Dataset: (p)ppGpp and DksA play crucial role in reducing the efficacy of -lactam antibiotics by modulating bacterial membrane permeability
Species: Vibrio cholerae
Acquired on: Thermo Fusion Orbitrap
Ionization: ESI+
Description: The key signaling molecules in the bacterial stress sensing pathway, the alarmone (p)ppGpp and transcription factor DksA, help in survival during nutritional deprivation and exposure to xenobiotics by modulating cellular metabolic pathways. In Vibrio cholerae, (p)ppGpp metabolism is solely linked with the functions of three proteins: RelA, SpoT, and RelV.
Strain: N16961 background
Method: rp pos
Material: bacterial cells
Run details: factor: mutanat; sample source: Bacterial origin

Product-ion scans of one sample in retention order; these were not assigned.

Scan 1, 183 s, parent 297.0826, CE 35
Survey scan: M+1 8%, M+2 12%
strong (>30%): 283.0314 267.0001 73.0472 281.0520 91.0578
medium (5-30%): 265.0210 225.0438 247.8615 124.1293 153.9949

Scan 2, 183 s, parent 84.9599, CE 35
strong (>30%): 51.5759 59.1469 63.2880 50.7970 75.4496

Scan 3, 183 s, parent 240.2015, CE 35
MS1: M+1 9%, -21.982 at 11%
strong (>30%): 149.9809 227.0462 240.2022 149.9991

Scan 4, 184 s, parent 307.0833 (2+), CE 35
strong (>30%): 84.0449 130.0504
medium (5-30%): 231.0443 177.0336 355.0754 76.0397 235.0215 179.0491 131.0457 243.0444 162.0226 257.0777 185.0387 76.0220 211.0213 199.0724
weak (<5%): 298.5714 85.0482

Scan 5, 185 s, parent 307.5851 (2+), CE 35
strong (>30%): 84.0448 130.0504 231.0442
medium (5-30%): 177.0335 76.0397 355.0754 179.0491 235.0215 131.0457 162.0226 243.0441 257.0777 76.0220 185.0385 140.0172
weak (<5%): 211.0214 85.0401 199.0721

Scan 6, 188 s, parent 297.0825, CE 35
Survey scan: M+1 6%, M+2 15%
strong (>30%): 266.9999 283.0315 73.0472 281.0522 91.0579
medium (5-30%): 225.0436 265.0210 248.9899 107.0958 128.1081 153.0629 129.8943 155.0064 150.8728

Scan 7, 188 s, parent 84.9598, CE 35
strong (>30%): 82.6435 60.2058 76.4435 56.4653 52.1116 60.5813 59.9677 52.3033 60.6421

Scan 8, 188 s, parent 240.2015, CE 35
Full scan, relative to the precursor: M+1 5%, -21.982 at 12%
strong (>30%): 147.9405 124.1031 110.9358 213.8981

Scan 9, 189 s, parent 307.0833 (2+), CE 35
strong (>30%): 84.0448 130.0504 231.0442
medium (5-30%): 177.0334 76.0397 355.0755 235.0214 179.0490 131.0457 243.0443 257.0777 76.0220 162.0226 185.0387 140.0170
weak (<5%): 199.0720 85.0400 211.0213

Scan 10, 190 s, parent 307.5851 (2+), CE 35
strong (>30%): 84.0449 130.0504
medium (5-30%): 231.0442 177.0335 76.0397 355.0752 235.0213 179.0491 131.0456 162.0226 243.0444 76.0220 257.0774 185.0385
weak (<5%): 211.0211 199.0719 85.0400 140.0170

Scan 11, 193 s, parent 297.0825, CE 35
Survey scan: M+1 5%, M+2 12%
strong (>30%): 283.0314 267.0001 281.0519 73.0473 91.0578 225.0434
medium (5-30%): 227.0211 167.8008 113.9846 52.9848 57.0700 169.8502 99.9307

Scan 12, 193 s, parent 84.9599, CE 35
strong (>30%): 61.4000 52.6390

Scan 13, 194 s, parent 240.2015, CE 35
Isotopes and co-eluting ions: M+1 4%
strong (>30%): 150.0068 149.9801 149.9976 149.9715 132.0795 106.0854 222.0866 124.9472 127.9349

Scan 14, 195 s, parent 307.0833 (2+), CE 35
strong (>30%): 84.0448 130.0504 231.0444
medium (5-30%): 177.0334 355.0751 76.0397 235.0214 179.0491 131.0456 162.0225 76.0218 243.0443 257.0779 185.0384 211.0215 140.0171
weak (<5%): 131.9940 199.0717

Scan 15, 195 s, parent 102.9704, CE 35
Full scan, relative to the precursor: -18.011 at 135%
strong (>30%): 56.9651 84.9600
medium (5-30%): 80.6870 92.1891 58.7340 62.7508

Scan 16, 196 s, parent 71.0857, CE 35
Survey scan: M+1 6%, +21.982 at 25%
strong (>30%): 62.5825 71.0837 58.9585 56.3590

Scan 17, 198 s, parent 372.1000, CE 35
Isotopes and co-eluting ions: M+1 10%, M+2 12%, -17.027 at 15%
strong (>30%): 73.0472 91.0578 356.0718 286.0107 285.0106
medium (5-30%): 269.9792 268.9789 74.0468 92.0572 355.0716 74.0505 92.0610 300.0633
weak (<5%): 304.0208 149.0451 111.0444 75.0264 268.0001

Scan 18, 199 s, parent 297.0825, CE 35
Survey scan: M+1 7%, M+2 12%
strong (>30%): 266.9998 283.0316 281.0520 73.0472 91.0576
medium (5-30%): 225.0441 265.0213 72.0385 208.1393 271.0227 209.9381 56.9551

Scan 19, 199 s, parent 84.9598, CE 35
strong (>30%): 56.9650 78.7338 61.3728 51.7365

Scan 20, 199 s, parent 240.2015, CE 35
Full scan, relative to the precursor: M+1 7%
strong (>30%): 149.9821 74.9353 150.0002 149.0065 149.9739 122.9062 82.8722 111.8775 121.0860

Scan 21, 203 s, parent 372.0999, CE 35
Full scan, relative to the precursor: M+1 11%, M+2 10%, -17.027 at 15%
strong (>30%): 91.0578 73.0472 286.0108 356.0718 285.0107
medium (5-30%): 269.9795 92.0571 74.0468 268.9793 74.0505 355.0712 92.0609 300.0642
weak (<5%): 61.0105 268.0002 299.0626 149.0454 284.0324

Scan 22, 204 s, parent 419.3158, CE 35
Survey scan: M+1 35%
strong (>30%): 149.0239 71.0859 57.0702 85.1016

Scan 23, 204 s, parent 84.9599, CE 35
strong (>30%): 67.0545 79.3039 50.6107 68.5662 59.3671 54.2449 77.4871 52.1067

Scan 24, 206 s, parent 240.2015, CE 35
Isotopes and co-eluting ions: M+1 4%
strong (>30%): 108.0101 145.9245 58.9054 240.2019 85.0673 52.9228

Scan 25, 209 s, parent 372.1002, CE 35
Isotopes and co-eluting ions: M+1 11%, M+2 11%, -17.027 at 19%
strong (>30%): 73.0472 91.0578 286.0108 356.0719 285.0107
medium (5-30%): 269.9792 268.9794 74.0468 92.0571 74.0505 92.0608 355.0705 300.0620 299.0626
weak (<5%): 268.0006 61.0106 284.0315 75.0264

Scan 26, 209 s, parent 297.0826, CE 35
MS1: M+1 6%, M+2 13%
strong (>30%): 267.0004 283.0314 73.0472 281.0518 91.0576 225.0436
medium (5-30%): 265.0202 127.0131 219.8739

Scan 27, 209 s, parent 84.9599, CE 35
strong (>30%): 65.8530 52.3145 56.9650 60.0803 71.2616 59.1840

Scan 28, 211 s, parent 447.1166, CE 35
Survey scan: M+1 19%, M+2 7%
strong (>30%): 73.0472 361.0271 91.0578 167.0560 149.0454 360.0301
medium (5-30%): 359.0296 431.0878 343.0169 225.0437 344.9959 326.9851 75.0438 169.0526 74.0464 93.0544 151.0419 227.0405

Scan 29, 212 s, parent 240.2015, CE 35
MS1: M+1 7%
strong (>30%): 149.9984 240.2027 149.9899 149.9807 184.0157 125.9687 160.9164 167.2050 50.9020 52.0190

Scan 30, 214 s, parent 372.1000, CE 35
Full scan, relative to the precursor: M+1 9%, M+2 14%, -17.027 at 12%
strong (>30%): 73.0472 91.0578 356.0718 286.0107 285.0105
medium (5-30%): 269.9794 74.0468 268.9793 92.0572 355.0716 74.0505 92.0610 268.0003
weak (<5%): 61.0107 300.0632 75.0264 149.0453 167.0563

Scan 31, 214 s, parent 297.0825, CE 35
strong (>30%): 283.0315 267.0000 281.0522 73.0473 91.0576
medium (5-30%): 225.0436 265.0213 93.0698 94.0111

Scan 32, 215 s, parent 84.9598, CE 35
strong (>30%): 52.2072 74.9820 57.6185 80.3311 59.3512

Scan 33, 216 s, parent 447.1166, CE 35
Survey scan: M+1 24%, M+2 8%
strong (>30%): 361.0272 73.0472 91.0578 149.0453 167.0560 360.0302
medium (5-30%): 431.0882 359.0298 225.0433 343.0156 169.0529 151.0420 227.0404 93.0544 75.0438 326.9866 344.9960 74.0465

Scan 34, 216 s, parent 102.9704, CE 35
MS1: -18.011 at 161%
strong (>30%): 56.9650 84.9600 67.0034 74.0602 74.1021

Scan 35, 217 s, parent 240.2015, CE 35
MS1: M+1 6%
strong (>30%): 136.9335 236.1451 54.9942 229.2150

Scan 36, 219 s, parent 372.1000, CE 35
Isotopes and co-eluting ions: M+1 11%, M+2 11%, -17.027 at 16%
strong (>30%): 73.0472 91.0578 356.0718 286.0108 285.0107
medium (5-30%): 269.9792 268.9790 92.0572 74.0468 355.0719 74.0505 92.0609 300.0632
weak (<5%): 61.0106 266.9999 167.0560 304.0211 101.0600

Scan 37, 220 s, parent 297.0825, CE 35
strong (>30%): 283.0318 281.0527 267.0001 73.0472 91.0576
medium (5-30%): 265.0214 225.0435 78.9650 213.9918 168.0022 133.1691 139.8531 52.0660

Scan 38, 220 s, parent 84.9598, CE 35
strong (>30%): 71.1865 51.8291 67.9310 70.1083 69.0155

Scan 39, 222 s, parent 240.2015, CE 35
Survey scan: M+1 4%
strong (>30%): 173.5482 62.9464 200.1994 166.4481 150.7296 127.3494 150.4572 210.4532 151.3754 50.1945

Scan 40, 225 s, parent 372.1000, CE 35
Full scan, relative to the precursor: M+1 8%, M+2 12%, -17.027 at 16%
strong (>30%): 73.0472 91.0579 356.0717 286.0108 285.0107
medium (5-30%): 269.9796 92.0572 355.0711 268.9797 74.0468 92.0609 74.0504 300.0636 268.0005
weak (<5%): 149.0451 129.0551 299.0615 267.0001

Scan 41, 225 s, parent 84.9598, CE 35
strong (>30%): 66.6457 78.7031 80.7277 56.4350 73.8749 66.9948 56.3498 53.4169 50.5503

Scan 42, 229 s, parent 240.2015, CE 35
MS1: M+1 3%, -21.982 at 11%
strong (>30%): 173.5470 161.3865 193.5050 64.0807 99.9699 168.0572 55.5121 125.3915 84.7520 58.8210 58.8574

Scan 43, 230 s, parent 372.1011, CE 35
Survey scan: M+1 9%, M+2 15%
strong (>30%): 73.0472 91.0578 356.0718 286.0109 285.0109
medium (5-30%): 269.9794 268.9789 74.0468 92.0572 74.0506 355.0720 92.0609 300.0631
weak (<5%): 299.0616 111.0444 304.0201 268.0007 149.0451

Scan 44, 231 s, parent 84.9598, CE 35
strong (>30%): 50.6464 54.2665 56.9650

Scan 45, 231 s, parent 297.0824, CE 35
strong (>30%): 267.0001 283.0315 73.0472 281.0520
medium (5-30%): 225.0431 91.0576 200.0198 282.2947 136.9458 160.9260 288.2046

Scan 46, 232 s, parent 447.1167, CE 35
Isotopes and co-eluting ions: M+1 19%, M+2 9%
strong (>30%): 361.0272 73.0472 91.0578 149.0454
medium (5-30%): 360.0305 167.0559 359.0295 431.0881 343.0168 225.0437 75.0438 344.9949 326.9846 93.0543 169.0526 92.0571 151.0419 92.0610

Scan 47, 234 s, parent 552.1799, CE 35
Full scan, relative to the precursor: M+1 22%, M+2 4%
strong (>30%): 152.0574
medium (5-30%): 284.1002
weak (<5%): 137.0464

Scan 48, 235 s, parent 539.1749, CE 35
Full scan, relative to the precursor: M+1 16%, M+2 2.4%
strong (>30%): 137.0464
medium (5-30%): 138.0495 138.0433
weak (<5%): 139.0511 269.0890

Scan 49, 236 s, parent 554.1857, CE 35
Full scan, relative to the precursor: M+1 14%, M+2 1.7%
strong (>30%): 152.0573
medium (5-30%): 153.0607 153.0542 284.0996
weak (<5%): 285.1037 154.0625 286.1049

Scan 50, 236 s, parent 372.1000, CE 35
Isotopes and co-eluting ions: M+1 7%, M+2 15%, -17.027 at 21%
strong (>30%): 73.0472 91.0578 356.0714 286.0108 285.0108
medium (5-30%): 269.9791 92.0572 74.0469 268.9796 74.0504 92.0609 355.0717 300.0632 268.0001
weak (<5%): 266.9988 101.0599 129.0546 111.0443

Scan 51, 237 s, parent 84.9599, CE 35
strong (>30%): 67.0546 56.9265 66.9425 78.1867 66.1725 56.8316 59.8448

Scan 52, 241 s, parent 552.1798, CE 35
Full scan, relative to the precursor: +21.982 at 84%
strong (>30%): 467.5609 325.7601 107.8509 499.3072 210.9176 299.0499 89.0494 106.8726 61.9489

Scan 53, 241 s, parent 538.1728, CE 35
strong (>30%): 265.3293 263.1934 225.2272 55.0454 519.7834 502.4821 63.0485

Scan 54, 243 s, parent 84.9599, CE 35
strong (>30%): 79.0486 73.2255 55.2825 59.3802

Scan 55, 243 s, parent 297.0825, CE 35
strong (>30%): 283.0317 281.0519 266.9999 73.0470 91.0576
medium (5-30%): 225.0441 250.9156 174.1943 187.9538 145.9985

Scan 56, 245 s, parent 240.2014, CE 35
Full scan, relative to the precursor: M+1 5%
strong (>30%): 149.9807 150.0158 149.9984 195.2472 150.0077

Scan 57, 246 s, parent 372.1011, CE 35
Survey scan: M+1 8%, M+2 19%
strong (>30%): 73.0472 91.0579 356.0718 286.0107 285.0108
medium (5-30%): 269.9796 268.9792 74.0468 92.0573 355.0712 74.0504 92.0610 300.0638 61.0107
weak (<5%): 284.0314 299.0625 267.0001 267.9995

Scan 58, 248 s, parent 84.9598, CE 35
strong (>30%): 56.9651 75.7836 80.3988 75.4763

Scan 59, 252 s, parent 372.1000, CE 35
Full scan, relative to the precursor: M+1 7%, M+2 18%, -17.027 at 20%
strong (>30%): 73.0472 91.0578 356.0721 286.0108 285.0110
medium (5-30%): 268.9793 269.9792 92.0572 74.0466 355.0712 74.0504 92.0610
weak (<5%): 300.0636 167.0559 268.0001 61.0106 267.0006 111.0446

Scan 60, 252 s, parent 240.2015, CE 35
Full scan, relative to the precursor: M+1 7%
strong (>30%): 240.2026 237.2225 145.8239 71.0063 127.9091 95.1226 138.0675 105.0596

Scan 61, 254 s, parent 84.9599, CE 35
strong (>30%): 70.7416 65.7210 58.3699 50.8096 53.3735

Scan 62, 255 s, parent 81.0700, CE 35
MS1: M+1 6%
strong (>30%): 81.0704 79.0546

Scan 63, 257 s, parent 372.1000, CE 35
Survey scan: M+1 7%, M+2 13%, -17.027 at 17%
strong (>30%): 73.0472 91.0579 286.0110 356.0721 285.0107
medium (5-30%): 269.9792 74.0467 268.9790 74.0505 92.0573 92.0610 355.0718
weak (<5%): 167.0558 129.0553 61.0107 75.0263 268.0009 299.0623

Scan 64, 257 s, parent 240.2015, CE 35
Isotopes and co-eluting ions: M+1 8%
strong (>30%): 240.2025 175.0402 160.8362 156.1466

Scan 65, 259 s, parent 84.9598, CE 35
strong (>30%): 56.9650 70.5219 73.3971 54.7561 75.6181 52.8080 51.5766 59.8304 64.8695 73.5857 56.1882

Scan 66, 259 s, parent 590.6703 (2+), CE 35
strong (>30%): 138.0555 173.0926 388.6706 97.0286 302.1358
medium (5-30%): 239.1033 144.0662 448.2070 186.0769 128.0710 168.0663 126.0551 352.4771 1177.8225 688.3599 235.5812 576.8490 151.6420

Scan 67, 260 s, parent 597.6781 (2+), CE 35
strong (>30%): 138.0556 173.0927 395.6784 97.0289 605.2803
medium (5-30%): 302.1358 516.2321 168.0662 144.0661 186.0768 128.0712 396.1801 239.1035 126.0555 462.2216 445.1944 373.1733 333.1783

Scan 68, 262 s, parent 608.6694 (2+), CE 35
strong (>30%): 426.9930 173.0927
medium (5-30%): 200.9332 347.0263 302.1359 605.2807 329.0156 249.0491 128.0712 516.2320 239.1035 138.0555 296.9550 790.3500 97.0289 427.9962 462.2207 373.1737

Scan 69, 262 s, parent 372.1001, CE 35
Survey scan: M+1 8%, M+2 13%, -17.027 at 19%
strong (>30%): 73.0472 91.0578 286.0107 356.0714 285.0106
medium (5-30%): 268.9794 269.9791 92.0572 74.0504 74.0466 355.0714 92.0611 268.0002 300.0638
weak (<5%): 101.0599 61.0107 75.0264 149.0454

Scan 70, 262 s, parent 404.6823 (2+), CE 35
strong (>30%): 138.0555 173.0926
medium (5-30%): 356.0709 128.0711 357.0692 73.0471 516.2323 126.0552 173.1288 302.1358 144.0659 320.0728 239.1037 286.0103 91.0577 168.0659 445.1950 287.0082

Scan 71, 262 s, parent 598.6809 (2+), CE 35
strong (>30%): 138.0555 173.0927 97.0289 396.1800
medium (5-30%): 144.0660 606.2841 302.1353 168.0661 186.0767 395.6779 139.0588 396.6812 605.2802 516.2316 128.0711 126.0554 517.2357 239.1035

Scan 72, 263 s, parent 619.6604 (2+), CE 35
strong (>30%): 426.9929
medium (5-30%): 812.3307 200.9333 448.9756 347.0264 249.0491 329.0159 138.0553 97.0287 296.9548 627.2605 173.0924 813.3328 427.9971 452.1650 350.9973
weak (<5%): 480.1590 216.9881

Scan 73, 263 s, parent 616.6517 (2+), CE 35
strong (>30%): 414.6519 138.0554 415.1535
medium (5-30%): 379.1334 320.0725 442.9666 643.2273 168.0659 405.6450 144.0660 186.0769 126.0554 149.9714 322.1172 97.0287 302.1358 613.5851 149.9976

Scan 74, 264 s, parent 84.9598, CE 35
strong (>30%): 58.8040 53.0169 57.8236 55.6795 50.3948 53.5359 63.8063
